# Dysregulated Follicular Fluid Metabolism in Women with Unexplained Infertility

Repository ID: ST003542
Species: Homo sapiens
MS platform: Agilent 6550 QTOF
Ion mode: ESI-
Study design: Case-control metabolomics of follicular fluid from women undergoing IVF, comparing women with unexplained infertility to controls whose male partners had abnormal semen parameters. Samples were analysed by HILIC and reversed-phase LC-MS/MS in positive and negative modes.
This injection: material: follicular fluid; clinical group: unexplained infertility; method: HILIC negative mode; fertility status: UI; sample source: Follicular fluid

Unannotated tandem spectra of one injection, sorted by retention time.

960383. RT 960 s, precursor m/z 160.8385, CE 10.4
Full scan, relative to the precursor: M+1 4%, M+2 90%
m/z	intensidad (%)
101.0106	24
118.0283	6
160.8384	100

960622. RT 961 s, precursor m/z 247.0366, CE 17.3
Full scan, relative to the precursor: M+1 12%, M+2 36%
m/z	intensidad (%)
119.0150	55
151.0343	61
175.0350	47
192.9438	100
192.9607	47
211.9435	41

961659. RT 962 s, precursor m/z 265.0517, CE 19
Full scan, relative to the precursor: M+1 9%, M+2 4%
m/z	intensidad (%)
105.0313	4
111.0056	100
112.0095	19
161.0941	3

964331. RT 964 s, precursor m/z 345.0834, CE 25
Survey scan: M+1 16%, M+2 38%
m/z	intensidad (%)
106.0256	21
115.0461	14
118.0207	12
119.0139	100
120.0111	11
136.0138	5
146.0060	6
160.0487	3
228.1367	6
228.9839	6
245.0948	7
253.0096	5
253.0374	16
259.0280	9
288.1325	3
291.0878	7
292.1035	3
303.1076	3
345.0830	30

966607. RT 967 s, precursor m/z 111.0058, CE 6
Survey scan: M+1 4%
m/z	intensidad (%)
110.9209	4
111.0081	100
111.2769	12
111.2880	9

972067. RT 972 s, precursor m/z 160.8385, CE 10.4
m/z	intensidad (%)
117.0317	4
121.0203	11
160.8389	100

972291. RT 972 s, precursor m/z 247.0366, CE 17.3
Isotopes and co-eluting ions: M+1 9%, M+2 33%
m/z	intensidad (%)
119.0100	35
140.0022	7
160.0179	36
175.0272	100
192.9593	13
210.9460	27
210.9668	22
228.9857	51

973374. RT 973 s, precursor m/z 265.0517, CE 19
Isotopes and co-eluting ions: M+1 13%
m/z	intensidad (%)
101.0198	4
111.0059	100
112.0079	7
173.0006	3

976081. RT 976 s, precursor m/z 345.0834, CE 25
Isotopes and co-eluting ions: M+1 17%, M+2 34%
m/z	intensidad (%)
115.0475	15
118.0254	33
119.0136	73
120.0150	21
124.9823	14
143.0798	15
146.8493	16
154.0437	19
169.0715	27
181.0533	17
182.9916	14
197.0479	20
209.9968	17
215.0273	20
245.0432	23
245.0953	40
253.0306	44
270.1212	16
274.8701	14
291.0818	13
328.1131	12
345.0822	100

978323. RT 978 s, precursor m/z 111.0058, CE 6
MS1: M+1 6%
m/z	intensidad (%)
110.9742	10
111.0040	100
111.0420	25

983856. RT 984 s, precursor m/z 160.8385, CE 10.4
m/z	intensidad (%)
119.0235	8
160.8392	100

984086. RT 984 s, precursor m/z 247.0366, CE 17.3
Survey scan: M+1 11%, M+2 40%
m/z	intensidad (%)
108.0177	99
108.0340	100
118.0395	62
119.0138	18
161.0235	31
199.8291	25
210.9713	74

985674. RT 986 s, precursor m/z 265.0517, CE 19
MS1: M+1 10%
m/z	intensidad (%)
111.0058	100
112.0085	21

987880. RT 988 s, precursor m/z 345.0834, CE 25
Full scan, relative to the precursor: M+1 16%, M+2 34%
m/z	intensidad (%)
106.0038	22
115.0512	25
118.0270	25
119.0142	56
120.0124	30
121.0279	14
122.0330	18
134.0111	15
134.9893	24
145.0551	26
147.0256	16
211.0411	14
212.0503	15
219.9717	13
225.0304	25
231.0078	17
237.0352	40
245.0900	18
253.0323	40
276.0920	20
291.0887	19
345.0811	100

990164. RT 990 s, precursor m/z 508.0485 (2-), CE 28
m/z	intensidad (%)
119.0291	5
185.8201	4
219.0483	4
238.0418	5
323.0775	5
356.0776	5
398.0495	4
419.5655	6
420.0691	29
420.5109	5
420.5807	15
421.0770	10
768.1428	5
797.1378	7
811.1287	8
812.1482	10
839.1355	7
840.1414	100
841.0465	5
841.1406	54
842.0184	4
842.1393	11

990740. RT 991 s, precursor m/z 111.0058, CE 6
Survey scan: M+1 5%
m/z	intensidad (%)
111.0008	100

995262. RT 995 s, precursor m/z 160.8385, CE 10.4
m/z	intensidad (%)
117.0359	31
160.8354	100

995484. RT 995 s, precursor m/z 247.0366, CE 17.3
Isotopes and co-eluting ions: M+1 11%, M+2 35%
m/z	intensidad (%)
108.0169	23
155.9563	100
159.0413	54
175.0079	73
175.0396	38
178.9866	15
202.0601	34
202.8378	18
207.9879	45
227.0006	21

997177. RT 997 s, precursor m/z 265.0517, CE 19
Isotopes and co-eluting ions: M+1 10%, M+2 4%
m/z	intensidad (%)
111.0052	100
112.0095	10

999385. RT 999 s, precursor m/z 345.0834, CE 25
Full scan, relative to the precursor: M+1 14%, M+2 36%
m/z	intensidad (%)
101.0580	18
107.0390	7
119.0131	100
132.0473	10
137.8747	6
139.0942	6
145.0441	8
157.1187	6
159.0284	6
193.1572	10
211.0623	11
239.0475	8
244.0802	5
245.0899	39
245.1150	9
246.0752	6
253.0333	12
275.0089	8
275.1013	8
279.0192	6
306.9867	5
345.0813	31

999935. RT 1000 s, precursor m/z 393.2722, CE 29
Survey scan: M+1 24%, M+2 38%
m/z	intensidad (%)
107.0424	32
116.9946	22
119.0140	28
139.1091	23
146.0093	39
154.9234	28
158.0339	27
163.0760	25
165.0735	27
175.0410	100
180.0502	27
193.0312	26
206.9125	34
212.1271	27
223.0984	27
235.9885	22
246.1389	20
290.9801	29
312.9841	43
336.9773	25
339.1602	22
366.1960	32

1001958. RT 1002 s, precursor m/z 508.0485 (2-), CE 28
m/z	intensidad (%)
118.0269	13
228.0324	9
329.9766	7
375.0500	9
380.0093	7
420.0691	50
420.5665	10
421.0814	7
484.0589	6
767.1448	8
796.1486	6
797.1497	8
811.1339	12
812.1378	17
813.1492	6
839.1263	12
840.0476	13
840.1358	100
841.0635	10
841.1440	73
842.1456	38
843.1514	8

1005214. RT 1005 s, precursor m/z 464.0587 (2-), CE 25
m/z	intensidad (%)
118.0270	10
185.1505	12
227.1455	11
237.2038	10
239.0108	10
283.0120	11
326.9473	11
332.1106	11
355.0658	15
383.0494	14
383.5597	12
406.9623	10
411.5231	11
420.0759	13
420.5722	24
422.0807	11
429.0145	11
467.2162	13
527.0457	11
840.1391	100
841.1552	14
842.1416	12

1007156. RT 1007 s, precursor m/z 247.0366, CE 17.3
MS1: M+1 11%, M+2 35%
m/z	intensidad (%)
122.0143	90
144.0472	100
154.9404	59
175.0374	27
191.0818	82
208.9996	86

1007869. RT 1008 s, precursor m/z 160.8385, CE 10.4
m/z	intensidad (%)
115.9111	7
118.0259	30
120.0150	15
144.8889	11
160.8370	100

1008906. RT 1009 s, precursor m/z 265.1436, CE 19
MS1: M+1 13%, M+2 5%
m/z	intensidad (%)
111.0055	100
112.0073	14
116.9940	4
173.0047	5
265.1425	38

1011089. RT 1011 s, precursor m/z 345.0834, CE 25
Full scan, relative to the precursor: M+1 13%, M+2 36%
m/z	intensidad (%)
111.0023	25
119.0133	100
120.0150	18
133.0575	13
134.0434	13
143.0795	20
145.0444	27
184.0105	16
238.0416	22
240.9892	12
245.0938	19
246.0916	15
253.0325	53
268.9971	22
272.9988	13
278.9510	23
279.0076	13
289.0004	19
294.1014	16
304.9967	15
326.9999	18
327.9494	13

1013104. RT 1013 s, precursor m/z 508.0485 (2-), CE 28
m/z	intensidad (%)
118.0283	6
209.0029	5
306.9640	5
312.9778	5
341.6976	5
354.7258	5
384.7831	6
420.0696	27
420.5689	18
767.1407	5
783.1450	5
796.1477	6
797.1500	6
811.1351	7
812.1342	7
814.1192	5
839.1405	8
840.1387	100
841.1406	47
842.1469	20
843.1232	5
843.1538	8

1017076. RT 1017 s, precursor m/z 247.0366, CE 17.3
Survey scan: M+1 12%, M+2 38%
m/z	intensidad (%)
112.9730	62
113.1544	35
115.0255	66
136.0504	86
148.9709	87
149.0084	8
172.0127	76
175.0353	57
180.9859	53
206.9998	19
212.0043	95
212.0267	22
220.9749	100
228.9881	69
247.0375	45

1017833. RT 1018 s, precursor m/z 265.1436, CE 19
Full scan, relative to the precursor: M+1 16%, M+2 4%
m/z	intensidad (%)
110.0204	3
111.0057	100
112.0088	4
113.0167	5
130.9891	4
162.0502	3
188.0903	5
190.9904	5
206.0014	5
207.0728	6
246.9828	4
249.0116	6
265.1423	79

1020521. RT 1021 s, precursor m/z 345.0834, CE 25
m/z	intensidad (%)
109.0332	12
115.0474	15
118.0283	18
119.0145	100
127.0322	32
132.9933	27
145.0441	22
173.9961	21
178.0050	16
186.0616	18
187.0744	14
237.0434	13
238.0473	21
245.0928	23
253.0368	27
260.0210	13
262.0631	17
306.9796	12
312.1777	15
316.9886	19
326.9797	20
330.0902	14

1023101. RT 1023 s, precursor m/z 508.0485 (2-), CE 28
m/z	intensidad (%)
297.1467	8
372.3372	5
382.0537	7
395.0184	4
420.0297	6
420.0637	25
420.5416	8
420.5684	19
429.5619	7
441.5688	4
797.1299	4
811.1357	8
812.1347	11
824.2576	6
839.1110	5
839.9926	7
840.1369	100
841.1378	40
842.0771	5
842.1453	29
843.0868	5
843.1541	4

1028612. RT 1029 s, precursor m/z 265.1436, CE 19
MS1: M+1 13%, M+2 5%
m/z	intensidad (%)
111.0059	77
112.0072	12
119.0062	4
125.8753	6
178.0014	4
194.0291	6
195.9783	5
199.9915	4
206.9848	3
225.1039	7
265.1436	100

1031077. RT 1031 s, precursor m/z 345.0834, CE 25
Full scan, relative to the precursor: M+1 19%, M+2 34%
m/z	intensidad (%)
101.0569	13
108.9905	12
112.9841	14
119.0138	100
120.0107	38
121.0380	11
130.9891	17
133.0137	16
145.0105	10
145.0484	52
181.0499	11
219.0845	11
225.0351	12
237.0327	13
245.0909	23
246.0971	11
248.9557	14
253.0320	73
280.9786	18
283.1992	12
306.9888	16
345.0810	69

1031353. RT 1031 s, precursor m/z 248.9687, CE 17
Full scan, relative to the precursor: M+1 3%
m/z	intensidad (%)
120.0379	3
123.0783	2
132.9933	2
145.0320	2
163.0357	2
180.9953	2
183.0432	3
196.9647	4
217.9724	1
233.0717	1
235.9627	1
248.9673	100

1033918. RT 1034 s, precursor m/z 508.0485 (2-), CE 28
m/z	intensidad (%)
118.0245	6
278.5386	5
287.0498	6
297.1502	5
329.0791	5
344.9820	5
355.0644	5
355.5059	5
362.3745	9
406.0297	10
420.0694	25
420.5674	28
707.1567	5
767.1487	5
797.1520	5
811.1312	6
812.1458	7
839.1315	12
840.1406	100
841.1431	59
842.0737	6
842.1496	18

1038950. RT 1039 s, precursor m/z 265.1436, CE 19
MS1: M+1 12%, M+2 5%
m/z	intensidad (%)
103.0387	6
109.9513	5
111.0045	25
112.0094	16
114.0440	1
147.0032	2
166.0461	4
166.0640	1
194.0057	1
195.1715	3
206.9722	1
265.1444	100

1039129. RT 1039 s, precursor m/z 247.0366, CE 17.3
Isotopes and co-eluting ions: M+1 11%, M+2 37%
m/z	intensidad (%)
119.0100	41
130.9891	50
146.0228	31
149.0127	22
155.0055	37
164.0956	32
179.0056	100
186.0120	40
247.0378	82

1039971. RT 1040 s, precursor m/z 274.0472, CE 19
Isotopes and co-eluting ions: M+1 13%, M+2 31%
m/z	intensidad (%)
108.9859	76
119.0139	72
131.9953	53
134.0298	50
175.9974	72
178.0423	84
178.9504	45
188.9770	34
190.0274	31
195.0468	84
197.0912	29
202.0462	59
203.0401	80
204.0496	62
206.9844	31
218.0196	34
236.9791	55
240.8808	51
246.0047	100
246.0868	48
246.9977	28
256.0497	28

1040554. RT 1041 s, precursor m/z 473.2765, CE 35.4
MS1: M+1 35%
m/z	intensidad (%)
118.0284	2
119.0139	3
120.0126	2
132.9934	2
157.1194	2
198.1493	2
205.1531	14
206.1595	4
258.1219	2
265.0762	2
265.1411	8
266.9729	2
267.1066	7
289.9956	2
293.0345	2
374.9961	2
393.3043	2
456.9656	2
457.2491	4
458.2215	2
458.2493	2
473.2753	100

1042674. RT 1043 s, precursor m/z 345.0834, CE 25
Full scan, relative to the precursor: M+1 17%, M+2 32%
m/z	intensidad (%)
108.0211	6
118.0284	15
119.0142	100
143.0757	7
151.1060	5
168.0412	8
191.9877	5
200.9776	9
213.0704	8
214.9858	13
217.0947	6
222.9775	14
239.0394	8
245.0913	21
253.0324	12
254.0398	7
268.1233	6
276.1477	6
299.1389	5
301.0630	9
309.0112	10
345.0813	53

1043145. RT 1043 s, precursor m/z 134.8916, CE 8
m/z	intensidad (%)
100.9220	17
134.8910	100

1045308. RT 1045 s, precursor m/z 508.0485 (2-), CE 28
m/z	intensidad (%)
134.0199	7
283.2582	5
354.6019	6
405.5730	9
419.9896	5
420.0656	17
420.5688	11
421.0740	8
422.0737	7
424.0454	6
795.1397	8
796.1479	5
797.1622	7
811.1370	6
812.1523	5
813.1387	6
839.1254	7
840.0580	8
840.1408	100
841.0502	7
841.1440	67
842.1412	23

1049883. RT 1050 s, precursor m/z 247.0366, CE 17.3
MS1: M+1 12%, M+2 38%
m/z	intensidad (%)
123.0083	100
132.9892	23
175.0350	30
184.9976	59
210.9612	45

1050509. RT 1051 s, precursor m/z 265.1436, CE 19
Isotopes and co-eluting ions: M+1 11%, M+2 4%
m/z	intensidad (%)
111.0051	12
113.0062	1
119.0138	4
125.0209	5
148.9917	8
155.9476	7
178.9871	18
185.9948	3
194.0823	7
206.0290	4
208.9431	2
221.1920	8
224.9628	5
232.0363	4
236.0688	5
246.9942	4
265.1446	100

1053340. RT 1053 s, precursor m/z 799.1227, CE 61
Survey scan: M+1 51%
m/z	intensidad (%)
108.0116	10
146.0161	12
209.0632	12
255.2313	10
290.0298	44
350.9798	10
354.0828	11
355.0622	11
357.0778	14
446.1064	16
484.0829	16
485.0598	10
528.0782	94
529.0801	44
576.1146	18
591.0971	11
604.0510	12
604.1066	100
605.1067	69
683.1555	10
710.1381	14
711.1419	19

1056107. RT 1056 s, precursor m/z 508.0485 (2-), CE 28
m/z	intensidad (%)
169.5370	5
289.0064	6
358.7508	9
398.0554	6
405.5603	7
406.0724	6
407.0955	6
420.0715	65
420.5329	5
420.5605	5
421.0319	5
511.1953	6
783.1351	5
784.1511	5
797.1323	5
811.1401	9
812.1445	10
840.0365	5
840.1379	100
840.3389	6
841.1415	66
842.1519	17

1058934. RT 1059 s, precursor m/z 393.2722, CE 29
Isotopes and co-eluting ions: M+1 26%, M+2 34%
m/z	intensidad (%)
118.0245	71
121.0050	42
152.0072	59
165.0918	47
180.0059	44
187.0079	57
189.0125	41
200.1159	72
201.9551	42
206.9881	82
217.1609	44
228.9965	59
253.0859	54
260.0204	77
268.1068	66
285.9678	42
306.2757	55
313.9837	47
315.9790	81
334.9857	73
352.9745	100
376.2032	69

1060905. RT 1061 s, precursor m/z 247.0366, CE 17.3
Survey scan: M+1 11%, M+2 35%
m/z	intensidad (%)
147.0048	64
154.9431	45
160.0001	35
197.8993	36
206.9814	17
232.0337	100

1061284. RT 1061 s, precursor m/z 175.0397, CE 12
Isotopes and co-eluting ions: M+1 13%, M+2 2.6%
m/z	intensidad (%)
101.0047	17
101.9885	9
102.9857	5
104.9937	3
119.0123	42
120.0189	12
132.9933	13
136.9336	11
138.9329	14
145.0277	13
147.0500	3
148.0155	4
154.9924	5
159.8875	8
175.0404	100

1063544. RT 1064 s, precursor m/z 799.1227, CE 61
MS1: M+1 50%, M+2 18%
m/z	intensidad (%)
118.0259	13
209.0656	11
238.0488	10
260.9933	9
290.0281	8
291.0317	12
314.9586	8
355.0594	8
398.0732	11
424.0520	8
431.0982	9
457.0760	9
528.0775	53
529.0760	20
575.1057	13
576.1039	8
603.0972	9
604.1066	100
605.1098	34
606.1154	9
682.1404	12
711.1387	11

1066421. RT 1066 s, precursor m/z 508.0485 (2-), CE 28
m/z	intensidad (%)
118.0283	8
134.8677	11
283.2632	7
351.9237	7
355.3033	11
398.0647	7
406.0658	8
419.5630	8
420.0314	12
420.0697	26
420.5724	19
428.0665	6
444.0681	6
795.1378	7
797.1464	6
811.1385	9
812.1361	10
839.1276	9
840.1395	100
841.1418	55
842.0037	6
842.1443	27

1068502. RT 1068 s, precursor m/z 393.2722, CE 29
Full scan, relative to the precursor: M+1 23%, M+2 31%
m/z	intensidad (%)
118.0155	100
119.0158	43
147.0057	39
155.1399	62
165.0619	61
184.0361	38
217.9959	41
243.7378	24
252.9723	55
253.9813	37
310.3104	98
315.9602	56
316.9703	43
324.0323	40
326.9724	44
329.0285	25
333.0101	46
334.8327	37
339.1795	28
354.0095	95
355.9966	62
377.0341	49

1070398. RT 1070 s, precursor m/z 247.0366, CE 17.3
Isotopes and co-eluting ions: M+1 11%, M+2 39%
m/z	intensidad (%)
100.0877	80
121.0088	100
138.0068	28
158.9924	14
172.9865	36
177.0192	24
187.0887	63
228.9842	42

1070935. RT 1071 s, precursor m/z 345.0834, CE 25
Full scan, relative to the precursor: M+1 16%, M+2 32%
m/z	intensidad (%)
119.0133	100
120.0121	35
145.0444	11
149.9919	14
152.9834	20
192.1275	16
209.0437	13
228.9824	13
238.0363	19
240.0027	13
245.0926	23
246.0912	24
253.0357	40
254.0326	22
273.0779	11
278.9727	11
278.9901	13
292.1040	11
297.9874	13
303.1207	14
333.2667	10
345.0799	45

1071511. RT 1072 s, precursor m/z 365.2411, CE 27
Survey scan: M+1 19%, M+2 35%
m/z	intensidad (%)
103.0072	47
118.9911	47
125.0251	25
140.9966	33
147.9902	53
154.9409	99
164.0033	46
175.0304	45
210.9667	34
228.9912	35
233.9283	26
238.0478	100
274.8588	25
274.8815	35
285.9972	34
295.0696	39
299.0026	32
304.9359	29
309.1711	51
325.9848	48
346.9832	62
349.0961	36

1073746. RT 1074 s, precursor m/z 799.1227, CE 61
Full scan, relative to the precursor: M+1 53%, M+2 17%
m/z	intensidad (%)
118.0245	20
209.0646	12
289.9979	10
290.0305	11
354.0761	15
398.0500	12
403.1064	15
424.0439	13
446.1078	14
484.0889	10
528.0751	94
529.0817	28
575.1008	13
576.1084	12
604.1088	98
605.1141	100
606.1118	24
656.1597	18
663.0359	12
682.1422	22
710.1453	15
711.1407	21

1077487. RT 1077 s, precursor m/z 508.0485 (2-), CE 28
m/z	intensidad (%)
123.9483	8
254.8478	11
261.9721	8
348.9973	7
378.0758	10
383.5732	7
399.0771	8
406.0724	10
411.0676	9
420.0688	33
420.5689	14
421.0675	13
424.0093	7
428.0557	9
768.1528	13
811.1344	15
812.1277	8
840.1367	100
841.1458	85
842.1517	25
843.1374	9
975.6325	7

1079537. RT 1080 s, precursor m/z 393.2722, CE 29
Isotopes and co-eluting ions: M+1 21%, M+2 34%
m/z	intensidad (%)
130.0702	55
175.1548	14
205.1503	40
222.9874	33
239.0527	49
246.0128	49
256.0385	53
273.1412	12
280.9926	37
290.9824	100
314.9831	46
350.1168	29
375.2734	17

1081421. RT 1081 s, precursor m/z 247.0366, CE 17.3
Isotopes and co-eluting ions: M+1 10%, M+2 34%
m/z	intensidad (%)
175.0395	98
176.0495	100
